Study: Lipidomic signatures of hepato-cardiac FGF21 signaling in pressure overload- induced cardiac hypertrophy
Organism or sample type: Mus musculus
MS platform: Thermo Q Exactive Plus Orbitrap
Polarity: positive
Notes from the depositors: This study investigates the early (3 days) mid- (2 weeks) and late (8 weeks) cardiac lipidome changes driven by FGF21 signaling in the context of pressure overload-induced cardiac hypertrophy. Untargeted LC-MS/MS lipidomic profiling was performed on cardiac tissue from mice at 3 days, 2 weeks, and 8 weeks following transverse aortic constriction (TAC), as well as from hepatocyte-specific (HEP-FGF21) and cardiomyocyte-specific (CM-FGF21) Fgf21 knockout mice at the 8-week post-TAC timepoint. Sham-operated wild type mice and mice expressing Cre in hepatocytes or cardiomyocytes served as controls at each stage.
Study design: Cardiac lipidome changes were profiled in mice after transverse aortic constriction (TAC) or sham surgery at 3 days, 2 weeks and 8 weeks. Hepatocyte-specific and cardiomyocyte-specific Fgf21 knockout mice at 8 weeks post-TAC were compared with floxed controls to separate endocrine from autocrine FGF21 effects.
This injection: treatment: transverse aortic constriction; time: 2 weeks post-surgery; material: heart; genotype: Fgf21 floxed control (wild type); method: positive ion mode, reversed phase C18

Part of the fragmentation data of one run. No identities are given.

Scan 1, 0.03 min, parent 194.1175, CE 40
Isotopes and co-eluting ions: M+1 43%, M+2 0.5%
<pre>
1) 58.066 = 21%
2) 107.049 = 14%
3) 107.055 = 2%
4) 135.044 = 93%
5) 148.112 = 5%
6) 149.059 = 4%
7) 176.107 = 6%
8) 194.117 = 100%
</pre>

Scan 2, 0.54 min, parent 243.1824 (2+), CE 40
<pre>
1) 57.071 = 4%
2) 58.066 = 3%
3) 62.061 = 12%
4) 67.055 = 3%
5) 79.055 = 1%
6) 81.070 = 17%
7) 84.081 = 9%
8) 85.065 = 4%
9) 95.086 = 3%
10) 102.092 = 100%
11) 103.095 = 3%
12) 123.117 = 29%
13) 124.120 = 1%
14) 128.107 = 4%
15) 145.049 = 3%
16) 164.610 = 1%
17) 173.122 = 2%
18) 184.169 = 1%
19) 193.138 = 13%
20) 202.107 = 7%
21) 243.182 = 50%
22) 302.195 = 27%
23) 303.199 = 2%
24) 324.217 = 1%
25) 345.237 = 4%
26) 424.304 = 4%
</pre>

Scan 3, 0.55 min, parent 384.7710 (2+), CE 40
<pre>
1) 57.071 = 2%
2) 58.066 = 4%
3) 62.061 = 5%
4) 67.055 = 2%
5) 79.055 = 1%
6) 81.070 = 15%
7) 84.081 = 20%
8) 85.065 = 2%
9) 95.086 = 3%
10) 102.092 = 100%
11) 103.095 = 3%
12) 123.117 = 19%
13) 128.107 = 5%
14) 145.049 = 6%
15) 166.159 = 1%
16) 184.169 = 4%
17) 193.138 = 1%
18) 202.107 = 15%
19) 228.123 = 1%
20) 234.177 = 2%
21) 284.185 = 4%
22) 302.195 = 2%
23) 324.215 = 1%
24) 334.727 = 3%
25) 384.771 = 89%
26) 585.373 = 6%
27) 586.379 = 1%
</pre>

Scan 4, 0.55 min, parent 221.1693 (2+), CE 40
<pre>
1) 57.071 = 6%
2) 58.066 = 97%
3) 62.061 = 20%
4) 67.055 = 6%
5) 68.842 = 3%
6) 79.055 = 3%
7) 81.070 = 37%
8) 84.081 = 14%
9) 85.065 = 7%
10) 95.086 = 5%
11) 102.092 = 100%
12) 104.107 = 10%
13) 123.117 = 62%
14) 124.120 = 3%
15) 128.107 = 3%
16) 140.143 = 13%
17) 142.596 = 3%
18) 145.050 = 2%
19) 171.125 = 19%
20) 171.627 = 3%
21) 193.137 = 2%
22) 202.106 = 7%
23) 221.169 = 75%
24) 258.169 = 65%
25) 259.173 = 5%
26) 301.211 = 4%
27) 302.195 = 13%
28) 380.280 = 11%
</pre>

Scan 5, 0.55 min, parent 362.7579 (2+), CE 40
<pre>
1) 57.071 = 2%
2) 58.066 = 36%
3) 62.061 = 3%
4) 67.055 = 3%
5) 79.055 = 2%
6) 81.070 = 18%
7) 84.081 = 17%
8) 85.065 = 2%
9) 90.977 = 19%
10) 95.086 = 3%
11) 102.092 = 54%
12) 123.117 = 20%
13) 128.107 = 3%
14) 140.143 = 10%
15) 145.049 = 10%
16) 158.964 = 8%
17) 171.125 = 2%
18) 202.107 = 22%
19) 212.164 = 2%
20) 226.951 = 8%
21) 228.123 = 2%
22) 258.170 = 3%
23) 284.185 = 3%
24) 312.714 = 3%
25) 341.242 = 3%
26) 362.758 = 100%
27) 541.346 = 6%
28) 585.370 = 2%
</pre>

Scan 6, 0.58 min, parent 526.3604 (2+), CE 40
<pre>
1) 81.070 = 15%
2) 84.081 = 34%
3) 85.065 = 2%
4) 95.086 = 3%
5) 99.045 = 2%
6) 102.092 = 100%
7) 103.095 = 2%
8) 110.097 = 2%
9) 123.117 = 18%
10) 128.107 = 6%
11) 145.049 = 11%
12) 166.159 = 2%
13) 184.169 = 6%
14) 202.107 = 23%
15) 228.123 = 2%
16) 284.184 = 5%
17) 285.181 = 4%
18) 302.195 = 2%
19) 324.216 = 2%
20) 334.726 = 2%
21) 375.766 = 6%
22) 385.269 = 2%
23) 476.314 = 2%
24) 485.285 = 3%
25) 526.360 = 88%
26) 585.372 = 2%
27) 868.547 = 7%
28) 869.554 = 2%
</pre>

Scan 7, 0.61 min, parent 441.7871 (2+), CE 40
<pre>
1) 67.055 = 3%
2) 81.070 = 20%
3) 84.081 = 25%
4) 85.065 = 2%
5) 95.086 = 4%
6) 99.044 = 8%
7) 102.092 = 53%
8) 115.039 = 5%
9) 123.117 = 24%
10) 128.107 = 3%
11) 143.094 = 3%
12) 145.049 = 10%
13) 159.065 = 9%
14) 184.133 = 5%
15) 184.169 = 3%
16) 202.107 = 24%
17) 216.123 = 22%
18) 234.177 = 2%
19) 284.185 = 5%
20) 284.682 = 3%
21) 285.180 = 4%
22) 324.217 = 3%
23) 334.727 = 24%
24) 335.228 = 4%
25) 391.743 = 4%
26) 441.786 = 100%
27) 585.375 = 6%
28) 699.406 = 4%
</pre>

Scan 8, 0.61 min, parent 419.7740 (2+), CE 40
<pre>
1) 67.055 = 4%
2) 68.630 = 4%
3) 71.086 = 2%
4) 81.070 = 23%
5) 84.081 = 27%
6) 88.112 = 3%
7) 95.086 = 4%
8) 99.044 = 12%
9) 102.092 = 9%
10) 115.039 = 7%
11) 123.117 = 30%
12) 140.143 = 10%
13) 145.049 = 11%
14) 149.023 = 3%
15) 159.065 = 10%
16) 166.158 = 2%
17) 171.125 = 5%
18) 202.107 = 28%
19) 216.123 = 23%
20) 228.123 = 2%
21) 258.169 = 4%
22) 284.185 = 3%
23) 298.200 = 2%
24) 312.714 = 29%
25) 313.216 = 4%
26) 341.243 = 3%
27) 419.773 = 100%
28) 541.349 = 9%
</pre>

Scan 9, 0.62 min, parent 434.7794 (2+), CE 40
<pre>
1) 62.061 = 4%
2) 67.055 = 4%
3) 79.054 = 2%
4) 81.070 = 21%
5) 84.081 = 25%
6) 88.112 = 6%
7) 95.086 = 3%
8) 99.044 = 4%
9) 102.092 = 64%
10) 123.117 = 22%
11) 128.107 = 4%
12) 145.049 = 22%
13) 166.160 = 2%
14) 184.133 = 4%
15) 184.170 = 5%
16) 202.107 = 47%
17) 228.121 = 2%
18) 234.179 = 2%
19) 284.185 = 6%
20) 284.683 = 3%
21) 285.180 = 3%
22) 324.216 = 3%
23) 334.726 = 19%
24) 335.227 = 5%
25) 434.778 = 100%
26) 485.282 = 3%
27) 585.372 = 5%
28) 685.388 = 5%
</pre>

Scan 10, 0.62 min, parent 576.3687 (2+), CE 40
<pre>
1) 81.070 = 28%
2) 84.081 = 51%
3) 95.086 = 6%
4) 99.044 = 8%
5) 101.024 = 4%
6) 102.092 = 77%
7) 110.096 = 4%
8) 123.117 = 35%
9) 128.107 = 4%
10) 145.049 = 37%
11) 166.159 = 6%
12) 184.133 = 4%
13) 184.170 = 6%
14) 202.107 = 63%
15) 228.123 = 5%
16) 245.149 = 3%
17) 284.184 = 9%
18) 285.181 = 9%
19) 324.217 = 3%
20) 375.766 = 6%
21) 425.774 = 4%
22) 476.316 = 8%
23) 476.812 = 2%
24) 485.283 = 4%
25) 576.368 = 100%
26) 585.371 = 3%
27) 868.547 = 3%
28) 968.552 = 3%
</pre>

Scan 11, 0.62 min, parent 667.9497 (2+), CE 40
<pre>
1) 95.086 = 1%
2) 99.044 = 1%
3) 102.092 = 55%
4) 110.097 = 1%
5) 123.117 = 12%
6) 128.107 = 4%
7) 145.049 = 8%
8) 162.076 = 1%
9) 166.159 = 3%
10) 184.169 = 5%
11) 202.107 = 16%
12) 227.138 = 1%
13) 228.123 = 2%
14) 245.148 = 1%
15) 284.186 = 3%
16) 285.179 = 5%
17) 302.194 = 1%
18) 324.216 = 2%
19) 367.260 = 2%
20) 385.269 = 3%
21) 476.315 = 1%
22) 485.283 = 2%
23) 517.354 = 4%
24) 517.856 = 2%
25) 667.950 = 100%
26) 868.557 = 1%
27) 1151.716 = 3%
28) 1152.718 = 1%
</pre>

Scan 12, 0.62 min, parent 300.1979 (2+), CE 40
<pre>
1) 58.066 = 15%
2) 60.082 = 9%
3) 62.061 = 10%
4) 68.853 = 12%
5) 81.071 = 37%
6) 84.081 = 34%
7) 85.029 = 22%
8) 88.112 = 14%
9) 89.060 = 28%
10) 99.045 = 20%
11) 100.076 = 10%
12) 102.092 = 100%
13) 106.066 = 17%
14) 123.117 = 60%
15) 133.086 = 11%
16) 143.094 = 9%
17) 145.050 = 17%
18) 159.065 = 20%
19) 193.138 = 52%
20) 193.640 = 11%
21) 202.107 = 23%
22) 216.122 = 39%
23) 217.126 = 15%
24) 218.129 = 23%
25) 250.153 = 11%
26) 283.175 = 25%
27) 300.197 = 80%
28) 302.196 = 9%
</pre>
